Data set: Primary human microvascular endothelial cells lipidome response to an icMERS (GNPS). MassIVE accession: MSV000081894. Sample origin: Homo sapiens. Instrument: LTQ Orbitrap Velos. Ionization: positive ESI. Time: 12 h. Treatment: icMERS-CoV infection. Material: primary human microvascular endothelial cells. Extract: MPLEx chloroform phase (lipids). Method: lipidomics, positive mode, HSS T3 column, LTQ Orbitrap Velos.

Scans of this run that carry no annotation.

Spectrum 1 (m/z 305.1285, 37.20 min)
151.150 (19), 249.081 (999), 250.123 (33), 287.258 (45)

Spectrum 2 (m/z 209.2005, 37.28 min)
121.156 (25), 123.081 (10), 125.158 (13), 137.123 (17), 139.160 (62), 149.049 (911), 153.168 (34), 163.166 (16), 166.103 (21), 167.072 (519), 173.211 (15), 182.218 (61), 191.051 (999)

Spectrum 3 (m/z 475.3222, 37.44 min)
95.085 (24), 97.100 (23), 109.101 (44), 123.117 (38), 125.096 (16), 137.132 (15), 139.111 (13), 149.131 (17), 151.147 (19), 305.129 (31), 306.133 (103), 307.135 (89), 361.191 (122), 362.195 (643), 363.198 (999), 418.257 (166), 419.261 (434), 475.325 (87)

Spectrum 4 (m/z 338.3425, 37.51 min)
95.095 (23), 97.124 (24), 111.103 (25), 135.106 (21), 149.141 (29), 163.147 (26), 170.156 (29), 184.186 (31), 198.193 (43), 212.201 (38), 226.207 (43), 240.255 (54), 254.257 (47), 268.264 (48), 282.289 (39), 303.318 (519), 321.280 (999), 321.899 (21)

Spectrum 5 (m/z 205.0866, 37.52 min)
121.100 (402), 135.081 (429), 135.117 (743), 149.059 (250), 149.132 (618), 163.109 (265), 205.087 (999)

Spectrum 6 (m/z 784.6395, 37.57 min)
120.966 (72), 124.999 (34), 160.850 (27), 184.073 (999), 207.998 (558), 267.181 (22), 305.128 (49), 361.191 (654), 365.879 (26), 417.254 (633), 430.240 (28), 473.316 (167), 500.191 (26), 577.516 (193), 599.497 (83), 749.277 (23)

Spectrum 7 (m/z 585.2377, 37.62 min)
193.230 (10), 211.180 (227), 340.030 (150), 419.231 (22), 441.412 (15), 442.339 (20), 475.226 (34), 529.306 (49), 566.025 (19), 567.451 (275), 568.278 (999)

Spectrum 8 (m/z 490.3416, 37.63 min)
90.894 (27), 109.101 (36), 289.840 (33), 321.123 (114), 322.126 (124), 377.186 (401), 378.189 (999), 433.251 (36), 434.252 (268), 468.858 (28)

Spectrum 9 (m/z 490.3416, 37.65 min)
123.075 (23), 177.040 (19), 377.095 (31), 378.240 (84), 379.201 (28), 402.162 (22), 415.271 (16), 432.153 (41), 433.368 (252), 434.221 (999), 434.915 (16), 445.377 (21), 446.528 (18), 454.674 (27), 455.692 (24), 472.421 (261), 473.390 (136), 474.401 (45)

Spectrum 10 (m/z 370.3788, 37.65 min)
95.085 (36), 97.101 (30), 106.086 (41), 114.090 (31), 123.117 (30), 270.316 (24), 277.024 (28), 284.330 (39), 296.329 (43), 310.307 (41), 310.346 (54), 314.186 (164), 324.325 (94), 325.328 (375), 326.341 (27), 340.356 (86), 342.300 (26), 352.356 (999)

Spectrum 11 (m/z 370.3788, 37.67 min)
97.131 (13), 123.166 (15), 254.241 (15), 267.301 (16), 282.330 (13), 296.364 (49), 297.222 (11), 311.387 (11), 314.244 (135), 315.310 (25), 324.382 (19), 328.302 (39), 335.411 (67), 342.295 (75), 343.231 (14), 352.381 (999), 353.297 (156), 355.025 (60)

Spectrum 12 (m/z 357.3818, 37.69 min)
93.084 (174), 97.016 (159), 156.174 (563), 184.205 (999), 185.209 (487), 212.237 (978), 213.241 (755), 240.266 (259), 241.272 (503), 268.997 (222), 283.314 (193), 289.986 (224), 301.328 (455), 339.346 (309), 339.381 (666)

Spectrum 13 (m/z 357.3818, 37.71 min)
189.154 (104), 203.247 (59), 210.057 (64), 213.271 (79), 225.236 (76), 227.225 (87), 231.236 (152), 241.186 (64), 265.185 (116), 282.897 (100), 287.305 (57), 295.253 (105), 302.184 (131), 311.207 (64), 312.336 (999), 338.816 (95), 339.418 (756), 340.382 (81)

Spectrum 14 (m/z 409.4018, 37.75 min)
95.085 (545), 97.101 (576), 99.080 (117), 109.101 (985), 111.116 (621), 123.116 (999), 125.132 (310), 127.111 (132), 137.132 (516), 149.132 (230), 151.148 (661), 163.147 (117), 165.163 (317), 177.164 (116), 179.178 (155), 191.179 (187), 352.357 (119), 391.393 (288)

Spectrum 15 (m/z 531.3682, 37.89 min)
227.154 (121), 255.240 (143), 269.258 (121), 273.850 (50), 309.257 (56), 389.119 (59), 403.286 (53), 405.371 (93), 418.439 (73), 419.405 (116), 455.247 (43), 459.323 (95), 471.561 (101), 473.551 (74), 475.264 (420), 512.397 (48), 513.484 (999), 514.425 (144)

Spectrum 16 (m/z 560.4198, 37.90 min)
363.369 (99), 415.297 (134), 441.274 (67), 442.213 (94), 447.376 (71), 473.381 (999), 476.427 (218), 497.424 (74), 499.356 (96), 500.670 (103), 502.526 (81), 503.290 (86), 504.378 (296), 515.383 (224), 517.516 (120), 525.352 (103), 542.381 (661), 543.365 (548)

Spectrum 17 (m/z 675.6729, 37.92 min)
127.089 (60), 136.166 (48), 144.101 (50), 184.073 (999), 185.076 (233), 217.121 (54), 278.278 (58), 387.195 (48), 445.341 (49), 471.205 (56), 545.277 (81), 553.878 (63), 562.798 (70), 563.211 (101), 563.290 (144), 605.166 (55), 619.355 (91)

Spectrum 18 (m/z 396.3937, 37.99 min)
123.139 (43), 165.120 (42), 179.173 (65), 309.304 (39), 323.367 (370), 324.325 (43), 336.406 (279), 337.393 (132), 338.290 (156), 339.309 (41), 341.365 (56), 350.405 (127), 351.398 (44), 354.426 (219), 361.335 (50), 366.340 (48), 378.413 (999), 379.456 (241)

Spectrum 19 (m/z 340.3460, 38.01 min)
164.200 (16), 199.239 (17), 213.221 (23), 214.242 (16), 227.206 (28), 228.219 (19), 241.290 (20), 242.275 (24), 255.314 (16), 256.298 (38), 270.267 (35), 284.272 (38), 296.340 (19), 303.333 (28), 304.323 (41), 305.310 (464), 322.397 (98), 323.312 (999)

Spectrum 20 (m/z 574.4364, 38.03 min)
255.313 (186), 427.413 (123), 431.499 (129), 460.473 (146), 473.418 (169), 511.471 (293), 515.485 (133), 516.448 (340), 517.180 (209), 518.357 (376), 519.148 (410), 529.504 (323), 539.459 (125), 542.567 (293), 555.683 (189), 556.563 (999), 557.461 (987), 565.503 (114)

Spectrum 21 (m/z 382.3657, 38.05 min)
270.277 (42), 272.314 (16), 282.252 (19), 284.311 (147), 308.287 (16), 312.284 (15), 322.389 (42), 323.349 (380), 324.322 (22), 326.322 (12), 327.224 (16), 340.377 (92), 346.422 (23), 352.420 (26), 354.391 (999), 355.126 (35), 364.367 (430), 365.369 (46)

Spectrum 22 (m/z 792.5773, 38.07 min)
184.087 (17), 199.168 (49), 227.196 (999), 255.258 (80), 283.264 (19), 487.407 (27), 519.562 (11), 575.347 (10), 605.697 (37), 606.688 (44), 607.633 (271), 651.733 (22), 758.724 (11), 774.796 (79), 775.716 (280)

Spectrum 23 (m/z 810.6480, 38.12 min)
95.085 (44), 120.966 (189), 178.212 (33), 184.073 (999), 203.904 (36), 207.997 (971), 276.071 (37), 287.155 (34), 312.324 (165), 336.397 (32), 338.346 (54), 339.287 (75), 417.252 (51), 537.822 (41), 603.534 (250), 625.514 (194), 655.061 (32), 655.646 (48)

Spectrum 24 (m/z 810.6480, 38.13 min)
184.094 (16), 207.980 (20), 312.281 (22), 361.120 (27), 417.181 (120), 473.270 (999), 473.990 (24), 499.312 (128), 603.590 (22), 625.510 (170), 712.683 (16), 723.595 (32), 751.537 (21), 792.524 (21), 793.571 (24)

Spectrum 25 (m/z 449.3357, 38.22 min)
123.159 (84), 141.157 (42), 165.162 (131), 177.204 (44), 183.167 (53), 242.303 (56), 291.242 (85), 307.354 (42), 319.311 (40), 373.356 (40), 389.373 (98), 391.406 (136), 393.364 (93), 403.489 (82), 413.456 (120), 419.490 (38), 431.391 (999), 432.285 (69)

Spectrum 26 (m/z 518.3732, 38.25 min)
305.129 (17), 361.191 (646), 417.254 (999), 473.316 (488)

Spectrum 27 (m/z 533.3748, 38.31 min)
151.195 (40), 213.234 (37), 389.407 (64), 417.475 (44), 431.459 (38), 445.496 (46), 459.536 (144), 473.444 (999), 474.385 (799), 475.533 (199), 477.323 (81), 488.436 (83), 497.592 (84), 498.454 (64), 503.599 (36), 514.728 (108), 515.528 (987), 516.486 (162)

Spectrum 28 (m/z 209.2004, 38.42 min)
89.115 (10), 113.093 (13), 132.982 (13), 139.147 (29), 149.016 (999), 151.141 (18), 153.201 (25), 167.100 (613), 179.138 (13), 189.987 (32), 191.079 (970)

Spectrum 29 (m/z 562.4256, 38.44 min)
329.044 (160), 406.067 (71), 432.219 (83), 436.400 (65), 450.434 (87), 467.137 (516), 474.421 (65), 475.465 (80), 476.355 (125), 503.711 (63), 504.595 (113), 506.395 (234), 507.449 (88), 517.358 (91), 526.597 (100), 534.569 (72), 544.371 (999), 545.507 (192)

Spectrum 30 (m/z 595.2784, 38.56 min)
239.226 (282), 311.259 (11), 321.992 (270), 535.386 (16), 537.572 (24), 539.332 (200), 549.633 (11), 575.928 (18), 576.666 (56), 578.151 (999)

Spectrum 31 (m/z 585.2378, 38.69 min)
211.126 (244), 340.044 (126), 419.343 (12), 475.275 (28), 529.436 (23), 565.867 (14), 567.348 (191), 568.189 (999)

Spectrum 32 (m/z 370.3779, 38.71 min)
95.085 (33), 97.100 (30), 106.085 (27), 121.052 (19), 123.873 (20), 149.131 (19), 167.884 (21), 242.935 (20), 284.331 (81), 299.164 (27), 310.308 (43), 314.187 (387), 324.326 (58), 325.328 (240), 340.355 (77), 342.371 (107), 352.356 (999), 355.228 (35)

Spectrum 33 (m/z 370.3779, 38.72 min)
131.046 (11), 239.061 (10), 240.187 (12), 284.315 (29), 296.276 (30), 314.207 (288), 315.219 (41), 324.355 (20), 328.391 (43), 343.392 (13), 352.404 (999), 353.366 (113), 355.127 (27)

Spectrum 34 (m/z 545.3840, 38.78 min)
193.198 (27), 432.184 (56), 433.459 (62), 471.454 (114), 475.485 (31), 482.674 (61), 485.508 (57), 487.516 (51), 488.389 (234), 489.373 (999), 499.584 (137), 500.381 (742), 501.345 (27), 509.608 (69), 510.437 (23), 527.482 (545), 528.513 (156), 534.240 (28)

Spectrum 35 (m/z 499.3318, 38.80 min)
387.207 (168), 443.269 (999), 499.331 (148)

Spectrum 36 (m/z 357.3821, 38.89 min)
156.174 (187), 175.111 (84), 184.205 (369), 185.209 (171), 212.236 (346), 213.240 (255), 232.169 (999), 240.268 (101), 241.270 (126), 246.188 (86), 283.318 (204), 285.332 (296), 300.322 (77), 301.326 (222), 311.349 (264), 327.344 (135), 339.344 (732), 339.797 (81)

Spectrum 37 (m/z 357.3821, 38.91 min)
123.094 (101), 188.995 (97), 203.205 (58), 223.275 (60), 263.264 (77), 265.294 (59), 269.136 (67), 283.334 (76), 285.288 (101), 291.336 (66), 296.321 (85), 301.345 (441), 311.345 (65), 312.363 (999), 313.171 (155), 329.260 (59), 339.282 (890), 340.306 (177)

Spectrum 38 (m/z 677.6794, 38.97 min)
94.972 (37), 161.178 (41), 168.058 (37), 184.073 (999), 185.076 (125), 246.128 (44), 267.054 (37), 273.922 (40), 291.023 (41), 306.221 (49), 342.006 (47), 395.267 (326), 422.931 (40), 423.961 (46), 459.856 (45), 544.533 (46), 553.122 (43), 647.121 (37)

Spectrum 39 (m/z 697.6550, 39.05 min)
184.158 (141), 227.248 (277), 255.243 (375), 283.326 (466), 323.310 (987), 340.017 (185), 491.506 (182), 585.187 (132), 599.753 (158), 623.597 (267), 637.768 (226), 638.553 (250), 639.626 (419), 652.456 (255), 661.550 (132), 679.678 (683), 680.519 (999), 681.423 (119)

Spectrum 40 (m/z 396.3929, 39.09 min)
130.142 (101), 270.098 (63), 284.304 (102), 309.363 (43), 323.336 (394), 336.272 (257), 337.417 (120), 340.306 (96), 341.281 (46), 350.421 (82), 351.409 (58), 354.438 (182), 360.339 (136), 364.365 (73), 368.385 (280), 369.432 (62), 378.369 (999), 379.306 (204)

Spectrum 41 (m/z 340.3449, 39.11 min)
114.091 (13), 150.124 (14), 165.212 (12), 171.185 (17), 179.155 (12), 200.253 (13), 206.245 (12), 213.197 (23), 227.282 (24), 228.241 (25), 242.284 (26), 270.275 (34), 284.298 (55), 303.311 (32), 304.346 (63), 305.325 (437), 322.332 (126), 323.330 (999)

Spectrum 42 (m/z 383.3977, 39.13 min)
123.121 (63), 153.144 (81), 155.077 (80), 170.204 (51), 193.163 (48), 253.170 (68), 257.233 (68), 270.325 (205), 271.232 (70), 281.259 (59), 283.329 (68), 285.307 (376), 295.319 (55), 311.377 (66), 327.304 (204), 355.388 (646), 365.414 (999), 366.417 (199)

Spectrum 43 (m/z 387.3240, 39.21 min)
149.061 (7), 173.180 (38), 201.132 (471), 202.118 (10), 203.211 (6), 217.131 (8), 219.119 (45), 331.145 (42), 352.398 (12), 369.383 (31), 370.328 (44), 387.323 (999)

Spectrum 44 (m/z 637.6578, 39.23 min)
326.360 (648), 458.347 (49), 459.399 (48), 507.374 (17), 515.467 (33), 525.384 (41), 526.455 (29), 543.589 (17), 563.360 (44), 578.658 (18), 579.652 (28), 581.283 (999), 582.415 (214), 592.521 (30), 607.198 (17), 619.456 (91), 620.492 (89), 629.237 (79)

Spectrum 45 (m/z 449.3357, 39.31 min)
109.090 (36), 123.152 (90), 151.124 (46), 165.137 (119), 183.148 (66), 189.085 (39), 270.286 (100), 307.240 (40), 319.249 (36), 351.388 (35), 365.279 (60), 389.386 (53), 391.336 (97), 393.390 (144), 407.469 (37), 413.494 (114), 431.396 (999), 432.427 (89)

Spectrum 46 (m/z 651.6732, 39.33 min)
95.085 (14), 105.069 (10), 109.100 (11), 131.086 (11), 184.072 (22), 326.340 (14), 483.191 (108), 511.222 (16), 539.253 (999), 595.316 (454)

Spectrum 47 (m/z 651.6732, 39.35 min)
326.365 (999), 539.309 (83), 540.413 (29), 595.361 (649), 596.345 (215), 633.619 (16), 634.564 (11)

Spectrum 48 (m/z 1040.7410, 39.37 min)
227.164 (544), 255.245 (999), 271.301 (22), 299.359 (19), 331.263 (11), 359.326 (32), 387.297 (15), 487.460 (13), 515.533 (22), 531.318 (20), 559.521 (26), 585.534 (12), 603.481 (10), 769.737 (12), 797.717 (11), 841.558 (12), 1022.454 (16), 1023.759 (206)

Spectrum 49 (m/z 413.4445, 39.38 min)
119.076 (36), 171.006 (92), 189.015 (191), 201.126 (42), 203.143 (44), 215.898 (35), 217.121 (48), 226.259 (38), 245.153 (78), 256.082 (38), 287.196 (50), 301.139 (999), 302.143 (140), 324.337 (39), 355.261 (62), 368.089 (43), 395.332 (76), 395.410 (98)

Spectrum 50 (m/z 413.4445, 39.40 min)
245.213 (282), 255.225 (94), 269.260 (85), 283.177 (79), 287.249 (164), 301.188 (439), 311.329 (79), 313.278 (99), 325.331 (127), 329.391 (101), 353.349 (131), 355.277 (145), 356.436 (74), 357.395 (344), 367.346 (86), 377.653 (87), 395.371 (999), 396.440 (464)

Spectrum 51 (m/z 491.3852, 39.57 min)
123.151 (43), 225.212 (24), 270.309 (58), 321.268 (26), 337.403 (22), 349.401 (28), 363.432 (23), 393.430 (22), 417.384 (36), 431.424 (111), 433.486 (90), 434.476 (41), 435.228 (88), 445.304 (58), 473.470 (999), 474.369 (78), 475.225 (22), 483.229 (27)

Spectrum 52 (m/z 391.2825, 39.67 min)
71.086 (156), 113.084 (318), 123.122 (18), 125.137 (10), 149.011 (999), 151.101 (17), 167.014 (204), 191.155 (13), 195.112 (10), 205.195 (12), 223.201 (12), 233.176 (13), 260.997 (176), 279.104 (941), 307.194 (26), 335.323 (53), 363.224 (42), 373.296 (152)

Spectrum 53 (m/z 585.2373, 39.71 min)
211.138 (205), 340.017 (118), 529.352 (12), 566.608 (44), 568.141 (999), 568.856 (11)

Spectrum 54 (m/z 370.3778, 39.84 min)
113.100 (31), 123.112 (20), 125.053 (17), 131.119 (26), 254.202 (10), 256.255 (13), 282.838 (15), 311.334 (13), 313.184 (13), 314.240 (31), 325.386 (77), 326.365 (27), 334.332 (12), 335.379 (16), 338.365 (15), 352.375 (999), 353.335 (142), 355.076 (86)

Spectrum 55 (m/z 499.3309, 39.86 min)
331.144 (20), 387.207 (248), 443.269 (999), 499.332 (105)

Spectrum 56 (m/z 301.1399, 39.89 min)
104.104 (9), 217.747 (12), 240.231 (40), 244.862 (9), 245.078 (18), 282.314 (22), 283.322 (11), 284.710 (10), 301.140 (999)

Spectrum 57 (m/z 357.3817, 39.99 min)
102.954 (114), 119.927 (121), 124.033 (116), 156.072 (130), 171.112 (999), 203.138 (485), 232.169 (408), 273.133 (119), 301.329 (166), 311.349 (136), 327.343 (438), 339.344 (731), 348.865 (122)

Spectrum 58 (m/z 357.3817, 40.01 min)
171.014 (98), 183.012 (28), 189.154 (38), 196.965 (28), 203.183 (67), 227.223 (25), 245.206 (43), 265.292 (52), 273.295 (24), 283.245 (62), 295.299 (31), 311.287 (30), 312.306 (432), 313.080 (26), 327.398 (47), 329.329 (30), 339.322 (335), 357.376 (999)

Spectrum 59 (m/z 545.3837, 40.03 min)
391.285 (52), 432.776 (51), 433.399 (47), 445.495 (45), 457.305 (60), 459.546 (42), 471.403 (80), 482.472 (132), 485.592 (80), 487.472 (54), 489.242 (494), 490.086 (84), 499.327 (179), 500.422 (999), 502.522 (49), 509.542 (132), 527.476 (984), 528.433 (316)

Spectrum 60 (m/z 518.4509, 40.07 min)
219.148 (48), 251.253 (72), 277.339 (32), 291.248 (33), 352.430 (65), 363.378 (100), 364.451 (48), 405.347 (21), 406.379 (999), 407.490 (208), 434.476 (41), 462.345 (28), 473.393 (153), 482.245 (21), 483.511 (25), 500.482 (189), 501.402 (229), 503.532 (31)
